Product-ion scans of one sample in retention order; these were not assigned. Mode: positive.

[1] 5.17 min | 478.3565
188.104 60
196.096 61
343.182 59
351.131 68
362.135 67
364.385 71
369.137 92
404.203 53
410.162 90
411.279 64
411.726 100
419.236 57
429.740 70
433.113 55
433.175 94
439.694 60
467.281 69
467.788 54
475.770 82
475.814 64
476.289 63
478.349 63

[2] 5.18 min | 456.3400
140.070 53
152.119 79
165.089 100
199.075 70
209.113 71
219.186 50
221.141 54
233.195 50
266.959 66
276.138 64
300.289 51
321.251 61
328.161 58
372.053 57
412.204 62
436.233 67
445.089 58
445.291 66
453.272 75
453.754 61
454.259 74
454.302 59

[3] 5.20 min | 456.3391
133.088 48
210.119 34
222.083 32
227.949 35
249.168 31
287.965 35
305.898 37
307.160 32
348.348 43
379.122 37
387.946 33
390.010 32
411.179 32
411.808 34
419.113 38
440.717 34
444.716 34
445.270 39
446.283 35
453.256 100
453.795 61
454.319 39

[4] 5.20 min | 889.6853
107.961 71
191.922 66
197.120 69
203.108 68
243.123 68
335.101 97
357.146 71
430.962 81
451.211 68
482.222 73
491.257 69
509.149 68
529.263 85
611.259 69
659.983 100
661.164 68
663.500 91
802.530 80
810.273 71
844.710 83
873.836 75
886.412 76

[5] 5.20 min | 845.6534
150.011 76
173.098 88
199.140 74
203.111 80
219.136 100
281.935 70
309.231 80
346.201 76
357.148 78
368.908 94
429.180 74
449.382 70
545.228 88
613.051 74
623.080 82
649.727 74
701.259 82
701.295 76
805.357 78
807.969 82
820.826 82
829.447 76

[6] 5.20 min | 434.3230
133.090 36
140.068 38
155.096 31
177.116 31
200.093 43
227.060 32
228.102 31
265.180 43
297.135 36
351.133 100
356.925 32
369.135 55
379.816 34
387.196 33
389.150 34
389.209 31
405.159 65
410.174 33
415.703 36
423.681 38
431.235 38
431.746 78

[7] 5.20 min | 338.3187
91.053 65
119.084 73
229.068 100
237.116 75
258.275 62
289.121 80
300.199 67
324.208 75

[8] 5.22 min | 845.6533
148.082 75
210.041 68
213.115 100
226.946 68
276.207 70
291.091 74
357.144 74
375.203 75
395.294 75
505.473 77
538.732 74
583.357 74
654.702 81
677.101 79
687.790 75
698.126 86
738.492 74
803.714 88
821.909 70
838.065 70
843.519 74
844.143 82

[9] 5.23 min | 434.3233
114.141 64
121.066 51
133.085 88
177.119 57
210.113 57
216.089 49
221.144 58
243.148 50
271.147 50
324.225 55
348.727 52
350.902 49
351.127 64
367.197 54
367.705 50
369.144 65
387.152 91
393.178 55
395.290 52
423.766 51
431.243 91
431.751 100

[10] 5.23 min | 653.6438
49.918 3
109.035 2
175.048 2
234.135 3
241.107 2
244.998 2
257.086 2
295.213 3
295.949 2
317.283 2
333.664 2
337.105 11
338.115 3
338.266 100
339.180 2
339.272 24
340.275 7
341.411 2
523.191 2
532.583 2
600.136 3
650.213 2

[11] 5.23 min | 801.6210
90.977 65
133.089 75
135.004 66
218.112 60
275.081 60
293.189 69
315.103 62
316.294 63
339.282 60
344.204 65
347.190 66
353.163 63
354.844 66
359.418 87
477.091 66
497.576 79
501.147 75
580.156 60
617.234 62
640.295 69
681.027 74
797.544 100

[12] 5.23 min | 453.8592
135.082 47
137.977 49
171.056 46
217.936 47
272.920 42
277.151 40
277.225 41
289.192 44
300.123 54
317.102 42
322.150 46
351.135 100
357.151 40
363.208 45
365.099 47
389.216 88
407.992 40
410.162 78
414.008 52
423.242 46
432.132 46
451.232 60

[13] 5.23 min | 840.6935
133.082 70
134.094 77
146.049 64
209.119 68
221.167 59
222.941 64
227.123 61
233.188 99
240.150 59
243.092 61
253.116 65
277.216 100
311.268 88
338.278 59
340.283 59
359.176 61
545.157 67
562.811 61
593.165 59
679.439 72
739.396 67
823.547 84

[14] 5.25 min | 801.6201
131.079 45
173.040 40
251.185 48
340.261 39
359.210 43
430.933 42
432.194 41
459.265 55
484.056 45
486.864 41
487.053 44
507.183 45
541.677 48
575.338 44
619.378 40
698.756 48
700.256 54
739.606 39
773.508 39
787.759 54
797.539 100
798.436 45

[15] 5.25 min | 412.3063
64.011 25
147.073 27
214.923 32
227.129 29
233.070 25
267.056 37
277.215 30
332.864 32
335.130 32
337.181 43
338.265 27
352.286 25
352.318 25
356.217 29
357.108 25
357.146 25
357.992 43
371.161 61
393.241 25
409.232 100
409.730 55
409.800 25

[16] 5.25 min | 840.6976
133.087 73
173.097 44
177.109 87
233.189 100
253.981 54
338.272 90
346.137 53
357.165 47
414.173 53
482.907 43
511.121 47
615.294 54
640.264 44
680.382 48
703.266 42
704.708 47
726.046 45
741.870 49
806.881 45
821.452 56
829.170 47
838.424 44

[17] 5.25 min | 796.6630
133.089 79
164.121 51
177.111 56
178.126 50
185.131 69
207.000 51
211.138 50
233.187 100
234.189 80
250.164 61
277.223 56
283.940 53
293.056 50
297.189 52
335.276 64
337.882 53
338.279 52
414.858 56
568.191 53
633.639 62
743.926 62
788.815 56

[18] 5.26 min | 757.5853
205.126 51
230.114 49
253.163 45
258.191 52
264.973 59
305.212 52
338.269 100
417.221 50
417.928 49
441.059 55
441.296 50
488.108 49
557.328 57
583.246 48
605.770 62
640.768 61
681.416 48
694.292 51
733.551 48
746.126 48
753.497 49
754.497 51

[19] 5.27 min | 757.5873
127.038 69
158.961 61
165.104 74
209.078 64
234.198 72
307.236 72
338.263 64
442.121 93
442.253 60
443.239 92
446.110 72
493.398 79
539.050 71
557.333 75
599.282 68
605.211 74
655.801 65
720.982 75
735.574 87
748.378 60
753.517 100
755.320 60

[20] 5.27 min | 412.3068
124.009 24
156.076 31
165.089 23
177.113 28
188.097 23
189.040 23
199.154 24
246.136 28
258.156 24
260.081 23
276.065 23
279.162 27
287.138 26
338.263 77
345.190 24
363.189 29
380.999 27
405.167 26
407.208 27
409.235 47
409.733 100
410.235 47

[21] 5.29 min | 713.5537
173.103 58
185.072 55
197.101 61
218.774 56
289.070 62
364.073 58
396.145 71
401.230 70
440.015 66
523.068 56
578.163 56
593.223 73
601.262 77
601.306 57
633.374 57
635.093 83
641.111 79
650.776 58
667.792 57
688.218 100
706.215 64
709.832 65

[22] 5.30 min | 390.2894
155.064 32
199.098 33
208.136 34
246.105 35
256.107 41
266.098 41
285.159 39
301.151 41
302.171 34
307.089 31
315.117 33
315.188 32
329.178 36
337.232 42
347.208 32
351.141 35
357.884 34
369.146 39
387.222 77
387.717 100
388.231 32
388.723 59

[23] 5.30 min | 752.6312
89.058 42
121.068 48
147.082 56
149.093 36
159.119 33
175.118 42
177.112 47
226.946 34
233.190 100
253.138 36
277.212 89
281.087 38
357.139 34
359.142 37
415.146 33
417.229 43
538.902 41
560.551 42
595.712 44
648.245 33
682.393 36
684.198 36

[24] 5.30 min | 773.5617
147.085 43
158.959 50
230.927 45
242.932 46
277.104 57
287.239 44
301.221 42
333.151 52
339.260 47
357.152 82
363.204 100
382.205 44
463.189 61
550.131 42
556.291 42
651.355 56
666.496 62
716.176 50
727.302 60
729.427 42
736.244 46
755.379 44

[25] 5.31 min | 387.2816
132.053 45
140.075 45
183.066 68
189.087 54
236.081 46
240.110 49
249.026 45
257.019 43
274.144 42
279.105 43
294.967 61
300.161 58
317.215 42
321.183 43
341.179 43
343.197 43
349.177 75
365.213 100
365.719 67
372.233 42
376.136 51
385.232 47

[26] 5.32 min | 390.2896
109.103 20
117.038 20
157.904 22
174.075 22
199.092 36
216.964 21
227.021 20
240.107 24
244.129 26
301.138 20
341.120 22
343.292 22
349.185 34
359.229 29
362.226 23
380.732 24
381.151 21
387.219 100
387.722 59
388.229 37
388.333 20
388.720 22

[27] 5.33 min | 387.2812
93.067 64
130.999 66
139.052 73
150.067 83
171.082 80
207.055 66
233.070 60
246.102 59
278.122 80
285.176 61
308.898 67
330.878 59
331.180 67
332.665 59
343.215 100
353.201 61
366.203 93
367.209 74
371.178 70
375.199 63
385.227 86
385.683 77

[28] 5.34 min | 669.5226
96.946 38
271.143 48
331.171 46
349.161 29
357.143 32
516.530 29
607.212 29
652.427 31
665.475 33
666.474 35
667.243 100

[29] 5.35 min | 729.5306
109.062 82
187.108 87
264.960 87
309.997 86
311.281 71
338.168 73
362.264 75
419.117 77
429.958 82
438.284 86
442.163 80
458.114 73
471.197 77
511.832 84
544.595 87
640.299 77
643.262 80
650.111 100
682.091 82
715.335 75
725.392 77
726.290 73

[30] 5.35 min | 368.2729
139.048 26
140.077 24
147.112 27
160.052 27
196.952 26
224.113 30
226.095 30
277.210 23
299.114 33
302.223 25
305.139 23
322.136 24
327.218 35
330.165 24
352.281 25
365.201 24
365.709 100
365.749 23
366.099 24
366.215 57
366.292 25
366.707 23

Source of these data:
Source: Cyanobacteria
Mass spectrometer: maXis
Preparation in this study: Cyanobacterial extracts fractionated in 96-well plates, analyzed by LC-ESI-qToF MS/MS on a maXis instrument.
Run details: method: LC-ESI-qToF MS/MS, maXis
Title: Cyanobacteria
Accession: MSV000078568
